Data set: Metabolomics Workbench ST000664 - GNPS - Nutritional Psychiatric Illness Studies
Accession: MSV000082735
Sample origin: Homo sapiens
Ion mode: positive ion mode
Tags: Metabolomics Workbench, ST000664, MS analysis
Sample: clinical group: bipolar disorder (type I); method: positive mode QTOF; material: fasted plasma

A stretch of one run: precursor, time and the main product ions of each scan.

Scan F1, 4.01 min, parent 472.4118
59.0628 63
149.0242 2
391.4013 3
409.3979 5
413.2669 13
455.3138 3
455.3741 8
472.4085 100

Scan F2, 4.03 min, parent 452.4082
59.0619 3
89.0609 4
133.0852 5
195.1266 3
239.1489 19
258.0111 3
275.2727 3
305.2540 3
399.3610 4
417.3730 100
435.3788 76

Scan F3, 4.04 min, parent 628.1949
207.0319 7
223.0638 25
241.0758 3
266.9989 23
281.0523 22
297.0842 8
341.0188 21
355.0706 92
371.1023 100
429.0889 15
445.1216 27
593.1562 7
611.1720 6
628.1929 55

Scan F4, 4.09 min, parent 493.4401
59.0619 26
100.1127 13
195.0385 15
217.0159 11
239.0022 26
251.0366 11
251.0495 11
252.0495 11
299.1101 9
307.1101 19
308.1126 34
314.9975 10
363.1614 17
363.1802 28
364.1803 63
413.3236 10
419.2381 7
420.2350 31
433.0225 13
433.0409 14
476.2994 100
493.4381 61

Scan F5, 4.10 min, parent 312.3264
116.1051 1
118.0878 13
130.1214 1
195.0358 3
239.1280 1
295.1960 5
312.3261 100

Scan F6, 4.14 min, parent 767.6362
117.0915 4
175.1341 7
233.1745 7
291.2185 4
483.3526 100
750.6100 27
767.6354 44

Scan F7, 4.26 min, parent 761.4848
179.1057 8
184.0743 21
185.0774 2
203.1496 3
219.1747 80
417.0276 4
618.4410 3
688.4042 3
701.2836 6
701.3851 7
701.4072 5
703.3706 3
717.3688 5
744.4296 4
744.4666 5
761.4886 100

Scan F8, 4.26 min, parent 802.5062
59.0619 18
59.0678 9
184.0743 34
327.1858 14
327.2004 56
345.1930 13
389.0761 4
411.0372 9
678.4444 6
740.4034 12
741.8538 19
742.2883 19
742.4767 19
767.4432 25
767.4784 31
784.5192 6
784.5568 89
785.4384 22
785.4807 100
785.5013 29
785.5216 51

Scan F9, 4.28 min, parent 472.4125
59.0623 100
71.0871 4
81.0738 5
107.1037 5
149.0270 6
351.2619 6
352.2445 11
352.2588 49
409.4006 24
412.0003 10
412.2811 10
413.2606 55
413.2788 10
455.2548 26
455.3436 4

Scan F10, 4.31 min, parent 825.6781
117.0918 4
175.1322 7
233.1740 7
291.2157 4
541.3910 100
808.6510 33
825.6694 68

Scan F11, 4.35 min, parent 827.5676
100.1137 6
117.0920 2
175.1332 2
176.1329 1
184.0739 4
234.1778 1
541.3736 1
541.3914 3
542.3981 6
542.4202 4
543.3752 2
543.3966 10
543.4340 1
629.6503 1
664.3785 1
767.4519 10
767.4990 1
767.5271 2
809.5258 1
810.6095 2
810.6580 8
827.5726 100

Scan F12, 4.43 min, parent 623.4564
59.0631 12
195.0422 3
343.2179 2
371.0531 7
399.1433 3
400.1629 1
501.8867 1
509.8636 1
528.2128 1
528.2365 1
563.2167 2
563.3122 2
563.3856 2
565.0956 1
565.4815 1
579.1401 2
579.7635 1
605.4514 1
606.2936 2
606.3201 2
606.4506 3
623.4570 100

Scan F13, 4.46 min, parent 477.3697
59.0622 100
116.9706 30
178.1365 22
195.0287 34
195.0424 29
217.0388 79
229.0065 67
259.0608 20
259.0800 26
283.2114 28
294.9124 28
314.9886 36
372.9213 32
372.9485 16
404.1984 33
417.0374 25
417.1570 42
435.1728 53
442.3417 32
442.3775 34
460.2765 53
460.3279 35

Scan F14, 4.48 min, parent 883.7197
117.0915 3
175.1331 8
233.1743 6
291.2173 4
349.2560 3
599.4341 100
866.6931 29
883.7154 74

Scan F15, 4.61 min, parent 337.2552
59.0643 15
143.1166 16
195.0415 8
201.0420 15
201.0569 8
277.0679 3
279.0954 100

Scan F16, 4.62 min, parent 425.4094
70.0682 5
88.0764 100

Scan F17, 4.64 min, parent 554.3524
217.0173 100
223.0653 3
267.0073 10
281.0429 3
355.0561 3
355.0758 8
360.3129 6
371.1072 9
436.3058 6
494.2530 6
554.3543 29

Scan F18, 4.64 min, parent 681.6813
344.3509 100
496.2626 6
552.3304 10
607.3832 4
608.3906 15
664.4541 44
681.6794 18

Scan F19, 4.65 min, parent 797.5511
147.0650 5
184.0705 10
184.0849 5
185.0732 10
227.2070 3
269.1949 3
360.3142 5
460.1978 8
603.4446 5
674.2125 15
695.5640 7
715.4521 10
737.2846 23
779.5484 10
780.5594 8
797.5402 100

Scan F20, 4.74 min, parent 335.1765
57.0714 14
121.0604 5
149.0253 6
215.1462 69
223.0531 17
243.1741 68
255.2181 22
271.2053 100
279.1045 23
279.1262 16
283.1499 31

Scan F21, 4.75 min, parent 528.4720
59.0625 49
69.0715 2
270.2404 8
293.2028 12
409.3319 28
528.4792 100

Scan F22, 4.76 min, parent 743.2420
59.0620 13
123.0930 5
184.0740 15
500.4632 5
661.2680 40
683.5302 26
743.2474 100

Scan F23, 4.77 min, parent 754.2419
59.0622 3
59.0663 2
116.1069 5
133.0877 1
133.9766 1
134.0305 4
134.0672 2
134.1191 2
184.0703 3
509.2104 6
621.3073 46
622.3185 5
643.2928 2
644.2800 5
694.3430 12
694.3605 2
694.3847 3
694.4248 4
695.2571 4
698.1673 11
754.2390 100

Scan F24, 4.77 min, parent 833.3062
144.0649 15
184.0716 21
212.1608 22
212.1751 22
219.1757 23
355.0598 48
355.0748 17
417.1559 19
552.3358 60
575.5116 22
643.2928 70
644.3152 24
645.3240 71
650.5295 16
674.5463 24
770.4922 26
770.5178 91
770.5378 100
789.3516 17
812.9235 18
815.5170 18
815.5563 26

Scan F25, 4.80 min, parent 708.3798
88.0766 10
509.1849 2
565.2467 1
621.3057 14
708.3763 100

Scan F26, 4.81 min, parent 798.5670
184.0726 25
700.5577 3
780.5504 87
798.5578 100

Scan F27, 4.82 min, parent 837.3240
217.0182 21
643.2885 90
719.2757 3
837.3120 100

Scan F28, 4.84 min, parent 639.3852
223.0524 7
224.0558 5
271.2068 6
272.2100 7
279.1154 9
280.1192 7
335.1786 9
336.1818 12
453.1235 10
454.1268 14
509.1852 22
510.1882 34
565.2479 11
566.2504 43
620.3233 4
621.3111 7
622.3112 100
623.3627 4
623.7337 4
623.9481 7
624.1423 4
624.3284 4

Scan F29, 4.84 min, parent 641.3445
456.1318 3
510.1873 3
511.1906 11
512.1945 17
567.2552 5
568.2564 17
623.3209 4
624.3184 100
641.3460 16

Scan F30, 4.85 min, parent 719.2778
184.0737 41
325.0844 2
463.3425 2
621.3188 2
659.2709 1
701.5532 4
716.9702 1
719.2749 100

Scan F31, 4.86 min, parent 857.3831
116.9691 3
195.0368 21
237.0825 100
857.3815 33

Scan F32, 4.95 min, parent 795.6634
117.0922 4
175.1335 8
233.1744 6
291.2162 5
483.3546 100
778.6382 28
795.6686 67

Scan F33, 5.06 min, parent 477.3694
59.0628 61
195.0317 3
223.0512 4
239.1653 2
271.2055 2
283.1641 3
314.9943 3
335.1841 10
361.0997 6
416.9472 2
417.1610 17
445.3766 4
477.3696 100

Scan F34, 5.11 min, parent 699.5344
124.9989 1
184.0747 15
514.4460 1
514.4674 1
515.4655 4
516.4611 13
579.5407 3
601.5164 4
639.4595 2
639.4768 1
640.4545 12
640.4794 7
697.3000 1
699.5369 100

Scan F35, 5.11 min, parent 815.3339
116.9672 6
195.0356 80
219.1742 4
427.0101 10
603.0313 16
621.0422 17
797.0574 10
815.3421 100

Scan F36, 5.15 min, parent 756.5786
125.0045 5
163.1479 6
184.0740 50
213.1651 3
215.1779 5
514.4706 6
515.4488 21
515.4930 8
545.5004 19
545.5203 5
638.4512 13
639.4315 6
639.4565 12
639.4766 4
697.5305 7
698.5309 100

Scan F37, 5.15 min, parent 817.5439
163.1097 4
179.1051 8
184.0728 5
195.0346 3
219.1750 24
364.1920 6
444.2162 3
470.2274 13
475.2596 4
503.2938 8
526.2912 11
582.3558 6
632.3345 10
688.3930 41
697.5321 4
713.4861 15
744.4566 19
757.4896 3
757.5329 9
759.5722 9
800.5223 12
817.5466 100

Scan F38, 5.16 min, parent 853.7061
117.0941 6
175.1358 9
184.0789 13
185.0793 6
233.1702 9
291.2133 5
291.2298 5
349.2698 4
541.3995 100
638.4512 6
659.5157 14
697.5156 26
698.5295 3
793.4203 5
795.5541 8
795.6108 14
835.5386 3
835.5880 25
835.6303 21
836.3943 7
836.6812 44
853.7068 71

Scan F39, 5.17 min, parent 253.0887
59.0627 40
116.9680 71
134.9777 6
195.0365 100
253.0896 13

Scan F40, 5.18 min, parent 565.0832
195.0354 23
268.9508 3
311.0002 5
329.0065 11
353.0434 4
371.0544 100
565.0831 8

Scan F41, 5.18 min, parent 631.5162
195.0345 7
253.1042 10
302.1892 16
310.3111 10
351.0176 4
358.0717 10
358.2520 58
372.0974 9
376.2601 100
426.3947 8
512.4163 4
571.4004 4
572.3755 44
614.4949 54
631.5233 44

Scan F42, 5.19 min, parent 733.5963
184.0736 34
675.5435 100
733.5953 13

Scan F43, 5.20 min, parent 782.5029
184.0743 32
492.4750 3
514.4555 26
517.4667 4
522.5156 5
599.4802 10
617.4109 9
638.4479 49
697.5217 99
697.5580 28
720.4839 12
720.5263 9
723.4766 14
764.5615 14
780.0612 5
782.5066 100

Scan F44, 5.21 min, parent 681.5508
59.0625 6
433.1418 4
468.4763 4
474.4641 3
495.2526 4
495.2759 3
496.2675 13
498.4836 20
509.1804 7
552.3300 10
565.2387 2
565.2700 3
583.2728 4
608.3851 10
608.4048 10
621.2801 3
621.3132 14
622.4781 29
639.2869 3
639.3215 3
664.4521 41
681.5508 100

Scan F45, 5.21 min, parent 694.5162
280.2626 4
448.7719 4
474.4636 9
492.4654 5
492.4863 7
579.5352 90
654.4103 3
664.9745 9
694.5200 100

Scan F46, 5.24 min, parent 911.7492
175.1328 7
233.1746 5
291.2164 4
349.2595 4
599.4344 100
894.7282 27
911.7502 78

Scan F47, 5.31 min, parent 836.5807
184.0741 13
576.5027 4
776.4819 6
778.5352 100
836.5907 18

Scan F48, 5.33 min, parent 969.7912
175.1334 8
233.1717 6
349.2526 4
657.4737 100
952.7605 26
969.7918 82

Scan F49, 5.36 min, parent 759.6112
184.0740 31
701.5600 100
759.6036 19

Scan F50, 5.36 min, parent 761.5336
184.0739 26
185.0767 6
219.1758 4
702.5641 17
703.5651 100
723.5443 5

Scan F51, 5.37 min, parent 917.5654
540.4760 6
664.4708 15
723.5383 100
917.5753 14

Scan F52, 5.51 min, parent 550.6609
59.0618 100
59.0754 19
195.0411 12
491.4139 10
515.4501 30

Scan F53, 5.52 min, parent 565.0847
116.9690 3
195.0367 23
310.9964 4
329.0082 12
353.0446 3
371.0542 100
565.0837 10

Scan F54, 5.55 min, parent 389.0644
116.9682 31
134.9789 4
195.0366 100
371.0570 19
389.0660 6

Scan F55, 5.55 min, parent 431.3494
116.9679 17
134.9763 5
149.0973 4
151.0747 8
163.1264 3
164.1129 4
165.0897 17
166.0939 18
167.0715 20
167.0967 8
177.0927 4
179.0706 4
191.1024 3
193.0859 4
195.0369 62
205.1217 6
206.1285 4
221.1173 5
237.0827 100
277.2077 5
403.3607 6
413.3630 4

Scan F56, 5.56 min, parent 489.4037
59.0625 29
116.9690 2
181.0284 2
195.0360 26
231.1342 3
237.0853 48
431.3535 14
489.4080 100

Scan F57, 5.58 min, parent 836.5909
184.0736 13
651.5317 8
778.5393 100
836.5903 20

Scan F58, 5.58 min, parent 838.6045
184.0743 12
780.5516 100
838.6055 18

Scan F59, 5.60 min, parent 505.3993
59.0626 56
281.0564 4
427.3748 9
445.3776 5
447.3882 11
505.4063 100

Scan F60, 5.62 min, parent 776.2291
146.9827 5
184.0733 23
223.0629 6
267.0060 7
281.0519 18
341.0210 16
355.0729 39
371.1027 45
415.0432 4
429.0897 23
445.1183 26
503.1051 8
503.1250 6
519.1310 5
571.4694 6
593.4572 60
717.4454 68
730.5365 39
741.1885 13
741.2237 4
754.5426 3
776.2302 100

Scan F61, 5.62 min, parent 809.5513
59.0639 4
184.0746 84
184.0954 4
185.0725 19
185.0834 7
575.5120 91
579.5309 100
579.5582 53
615.1772 7
626.4998 13
626.5146 4
644.4338 13
652.4739 54
679.4739 12
711.5504 24
748.5407 36
750.5113 5
750.5400 29
792.4835 20
792.5133 15
792.5451 5

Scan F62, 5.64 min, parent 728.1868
124.9994 4
166.0651 4
184.0737 100
185.0766 9

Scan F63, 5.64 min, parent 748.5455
184.0740 40
185.0770 5
465.2470 2
466.3329 1
548.4769 1
607.4979 3
689.5668 4
690.5606 19
730.5737 3
731.5195 5
731.5309 3
732.5161 2
743.5518 5
748.5525 100
